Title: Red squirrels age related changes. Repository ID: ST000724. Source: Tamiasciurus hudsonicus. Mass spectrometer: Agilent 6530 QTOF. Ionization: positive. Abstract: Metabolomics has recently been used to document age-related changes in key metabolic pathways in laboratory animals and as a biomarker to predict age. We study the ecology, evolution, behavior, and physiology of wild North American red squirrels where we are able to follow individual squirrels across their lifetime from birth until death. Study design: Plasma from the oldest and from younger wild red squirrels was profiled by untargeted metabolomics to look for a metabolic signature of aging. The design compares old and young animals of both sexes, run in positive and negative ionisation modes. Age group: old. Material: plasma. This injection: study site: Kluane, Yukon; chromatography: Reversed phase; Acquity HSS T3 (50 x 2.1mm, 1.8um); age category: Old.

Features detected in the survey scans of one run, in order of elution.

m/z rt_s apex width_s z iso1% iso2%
129.054 1390 9.1e3 3 - - -
402.358 1390 8.0e3 3 1 35 -
498.267 1390 7.6e3 3 1 37 -
409.272 1390 7.2e3 3 - - -
71.086 1390 7.1e3 4 - - -
225.648 1390 6.5e3 3 - - -
57.071 1390 5.0e3 4 - - -
147.066 1390 4.7e3 3 - - -
388.342 1390 4.6e3 3 - - -
241.181 1390 4.4e3 3 - - -
364.263 1390 1.5e4 3 2 49 -
377.322 1390 6.1e3 4 - - -
235.168 1390 5.8e3 3 - - -
269.226 1390 5.4e3 2 - - -
823.638 1390 5.0e3 3 1 74 -
181.118 1390 4.7e3 3 - - -
497.361 1390 4.6e3 4 - - -
633.493 1390 3.6e3 3 - - -
356.137 1390 3.2e3 3 - - -
815.637 1391 1.2e4 2 1 59 26
326.237 1392 1.7e4 2 2 45 -
440.373 1392 1.5e4 3 - - -
538.419 1392 7.9e3 3 - - -
401.342 1392 7.6e3 3 - - -
592.436 1392 6.0e3 3 1 37 -
454.344 1392 5.1e3 3 - - -
431.353 1392 3.8e3 5 1 38 -
789.555 1392 3.6e3 5 - - -
187.622 1392 2.2e4 3 2 25 -
580.434 1392 7.7e3 3 - - -
461.363 1392 7.2e3 2 - - -
601.514 1392 5.4e3 8 1 53 -
293.245 1392 3.3e3 2 - - -
245.226 1393 1.1e4 3 1 20 -
525.377 1393 5.4e3 10 - - -
185.152 1393 4.0e3 2 - - -
199.168 1393 3.3e3 3 - - -
309.244 1394 9.1e3 4 2 39 -
818.593 1394 3.7e3 6 - - -
613.444 1394 2.1e4 3 1 38 18
380.229 1394 9.0e3 4 - - -
369.233 1394 6.7e3 5 - - -
617.475 1394 6.6e3 3 1 43 -
444.256 1394 6.6e3 4 - - -
334.309 1394 6.3e3 3 - - -
812.557 1394 4.8e3 2 - - -
682.523 1394 4.4e3 3 - - -
465.369 1394 4.1e3 7 1 46 48
547.377 1394 3.6e3 5 - - -
921.749 1394 3.4e3 15 - - -
937.743 1394 3.3e3 11 1 53 -
927.743 1394 3.2e3 12 - - -
382.226 1395 2.2e4 4 1 27 41
905.757 1395 1.7e4 10 - - -
607.497 1395 1.4e4 3 1 50 -
673.567 1395 9.6e3 5 - - -
467.207 1395 6.4e3 3 - - -
427.262 1395 6.2e3 3 - - -
366.229 1395 6.0e3 4 - - -
434.213 1395 6.0e3 3 - - -
933.753 1395 5.5e3 10 - - -
796.549 1395 5.4e3 4 1 60 -
329.243 1395 5.1e3 4 - - -
840.577 1395 4.9e3 3 1 49 30
876.718 1395 4.7e3 10 - - -
836.548 1395 4.6e3 3 - - -
496.340 1395 4.5e3 17 - - -
575.282 1395 4.1e3 6 1 38 -
518.327 1395 3.7e3 4 - - -
631.416 1395 3.4e3 2 - - -
629.469 1395 3.3e3 2 1 49 -
867.733 1395 3.3e3 11 1 61 -
182.630 1395 8.6e3 5 2 34 -
702.552 1395 4.5e3 17 1 57 -
479.369 1395 3.8e3 6 - - -
477.361 1395 3.5e3 7 - - -
781.623 1395 3.4e3 10 - - -
934.770 1395 3.4e3 10 - - -
583.368 1396 4.9e3 6 1 42 -
569.386 1396 6.0e3 5 1 41 -
774.570 1396 5.2e3 4 1 59 -
585.275 1398 6.0e3 4 1 43 -
607.254 1398 5.5e3 4 1 45 -
583.257 1398 7.2e3 4 - - -
383.399 1398 6.7e3 3 1 31 -
188.649 1398 6.1e3 4 - - -
584.262 1398 4.7e3 3 - - -
422.297 1398 4.7e3 4 - - -
611.429 1399 1.5e4 3 1 39 -
349.244 1399 1.2e4 3 - - -
433.266 1399 1.1e4 3 - - -
602.420 1399 9.5e3 4 - - -
603.395 1399 6.2e3 4 - - -
875.722 1399 6.1e3 5 - - -
410.239 1399 5.6e3 4 - - -
568.025 1399 4.8e3 3 3 113 -
409.329 1399 4.1e3 6 - - -
582.696 1399 4.1e3 3 3 94 -
647.502 1399 4.0e3 2 - - -
538.389 1399 4.0e3 3 - - -
840.566 1399 3.5e3 5 - - -
309.695 1399 3.5e3 4 - - -
704.554 1399 3.4e3 4 - - -
630.368 1399 8.5e3 4 - - -
553.681 1399 7.4e3 4 3 59 -
392.242 1399 5.4e3 3 - - -
818.575 1399 5.2e3 5 1 54 -
688.555 1399 4.6e3 8 - - -
551.694 1399 4.5e3 3 3 97 -
566.375 1399 3.5e3 3 - - -
930.753 1399 3.4e3 6 - - -
704.544 1399 3.4e3 4 - - -
409.243 1399 3.3e3 5 - - -
538.672 1400 1.1e4 3 3 91 -
553.376 1400 8.5e3 3 - - -
796.518 1400 7.6e3 4 2 86 -
909.781 1400 7.5e3 9 1 63 30
537.020 1400 6.6e3 3 3 95 -
401.342 1400 5.9e3 4 1 32 -
819.028 1400 3.6e3 3 - - -
619.300 1400 3.2e3 17 - - -
509.322 1400 1.8e4 3 3 81 -
523.998 1400 1.6e4 3 1 18 -
524.348 1400 1.4e4 2 - - -
774.506 1400 1.2e4 3 2 85 -
522.348 1400 1.0e4 3 3 76 -
524.665 1400 6.7e3 3 - - -
772.023 1400 5.8e3 3 1 52 -
772.537 1400 5.4e3 4 - - -
892.714 1400 4.2e3 11 - - -
494.646 1401 2.0e4 3 3 79 -
362.307 1401 1.5e4 2 1 31 -
492.991 1401 1.1e4 3 3 77 -
507.668 1401 1.0e4 3 3 85 -
750.009 1401 9.7e3 3 2 81 -
515.310 1401 3.7e3 2 - - -
491.342 1401 3.4e3 2 - - -
515.637 1401 3.3e3 2 - - -
705.984 1401 2.1e4 3 2 82 -
479.972 1401 1.9e4 3 3 90 -
727.997 1401 1.5e4 3 2 82 -
478.318 1401 1.1e4 3 3 71 -
192.116 1401 7.9e3 3 - - -
477.963 1401 4.4e3 3 - - -
180.117 1402 1.8e4 4 2 30 -
465.298 1402 1.7e4 3 3 76 -
450.621 1402 1.1e4 2 3 78 -
463.639 1402 9.4e3 3 3 68 -
448.960 1402 6.5e3 2 - - -
675.468 1402 5.6e3 3 - - -
697.474 1402 4.6e3 3 2 67 -
471.106 1402 4.0e3 3 - - -
681.492 1402 3.9e3 4 2 73 -
694.428 1402 3.2e3 3 - - -
698.453 1402 3.2e3 2 - - -
606.450 1402 1.7e4 4 1 47 -
653.443 1402 6.8e3 4 2 77 -
435.946 1402 5.1e3 2 3 93 -
448.614 1402 4.8e3 3 - - -
433.938 1402 4.3e3 3 - - -
675.961 1402 4.0e3 3 - - -
659.481 1402 3.9e3 3 2 71 -
434.280 1402 3.9e3 3 - - -
651.426 1402 3.5e3 3 - - -
676.448 1402 3.5e3 3 - - -
631.433 1403 8.3e3 3 2 65 -
637.466 1403 3.9e3 4 2 83 -
289.252 1403 3.7e3 4 - - -
609.421 1403 9.3e3 3 2 68 -
673.549 1403 7.3e3 2 - - -
816.577 1403 7.1e3 6 1 54 -
155.110 1404 1.2e4 3 2 20 -
290.238 1404 1.2e4 3 2 41 -
271.263 1404 1.2e4 3 1 24 -
587.407 1404 1.0e4 4 2 64 -
524.371 1404 9.2e3 9 1 33 -
196.136 1404 7.9e3 3 - - -
310.751 1404 5.5e3 3 - - -
601.515 1404 4.8e3 4 - - -
615.456 1404 4.6e3 6 2 69 -
802.596 1404 4.6e3 5 1 56 29
293.245 1404 4.4e3 4 - - -
593.442 1404 4.3e3 4 2 63 -
431.352 1404 4.1e3 20 1 37 -
606.932 1404 3.4e3 3 - - -
565.393 1404 1.0e4 4 2 65 -
517.338 1404 4.0e3 6 - - -
789.610 1404 3.3e3 4 - - -
543.379 1405 1.0e4 3 2 62 -
571.428 1405 3.7e3 4 2 65 -
389.913 1405 3.5e3 4 - - -
718.505 1405 3.2e3 4 - - -
719.561 1405 4.2e3 4 1 52 -
549.419 1405 3.8e3 4 - - -
551.367 1405 3.7e3 4 - - -
375.241 1405 3.5e3 4 3 60 -
540.901 1405 3.4e3 2 - - -
521.367 1406 9.1e3 4 2 62 -
585.370 1406 7.9e3 3 1 31 -
992.744 1406 6.8e3 3 1 64 25
